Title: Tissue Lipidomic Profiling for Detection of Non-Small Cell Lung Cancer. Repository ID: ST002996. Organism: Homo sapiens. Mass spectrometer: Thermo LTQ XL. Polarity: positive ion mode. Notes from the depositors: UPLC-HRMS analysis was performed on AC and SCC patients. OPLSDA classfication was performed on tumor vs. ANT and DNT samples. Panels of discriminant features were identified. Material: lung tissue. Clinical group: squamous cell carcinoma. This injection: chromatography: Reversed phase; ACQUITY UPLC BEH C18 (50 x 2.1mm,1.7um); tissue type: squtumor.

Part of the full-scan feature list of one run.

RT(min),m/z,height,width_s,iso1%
13.90,612.6078,3.7e6,15,58
13.90,873.7479,1.0e6,10,-
13.91,656.6325,6.3e6,10,39
13.91,680.6662,3.3e6,20,-
13.91,772.2725,2.7e6,9,-
13.91,739.6266,2.2e6,16,-
13.91,586.5914,1.7e6,6,-
13.91,815.8249,1.6e6,8,-
13.91,774.2716,1.6e6,8,-
13.91,786.6316,1.1e6,10,-
13.91,916.6751,9.3e5,16,-
13.93,644.5945,6.7e6,25,51
13.93,718.6341,3.5e6,24,-
13.93,866.6985,2.8e6,7,48
13.93,660.5696,1.4e6,17,-
13.93,930.7295,1.3e6,12,-
13.93,262.2529,9.0e5,6,-
13.93,825.6182,7.1e5,14,-
13.95,878.6617,2.8e6,8,61
13.95,816.7680,2.8e6,12,-
13.95,683.5995,1.4e6,16,-
13.95,820.7074,1.3e6,13,-
13.95,696.6259,1.0e6,14,-
13.95,352.3209,8.8e5,22,-
13.97,654.6387,3.2e6,12,47
13.97,709.6168,1.8e6,12,-
13.97,773.2742,1.7e6,8,-
13.97,200.1644,7.4e5,10,-
13.99,854.6595,6.2e6,17,49
13.99,721.5059,4.4e6,43,41
13.99,773.6533,3.7e6,10,-
13.99,708.6133,2.4e6,13,-
13.99,681.6674,1.8e6,19,-
13.99,719.6333,1.8e6,38,-
13.99,682.5969,1.7e6,13,-
13.99,823.6371,1.3e6,10,-
13.99,798.5954,1.1e6,17,-
13.99,186.0437,1.1e6,105,-
13.99,693.6668,6.8e5,9,-
13.99,184.0691,6.6e5,8,-
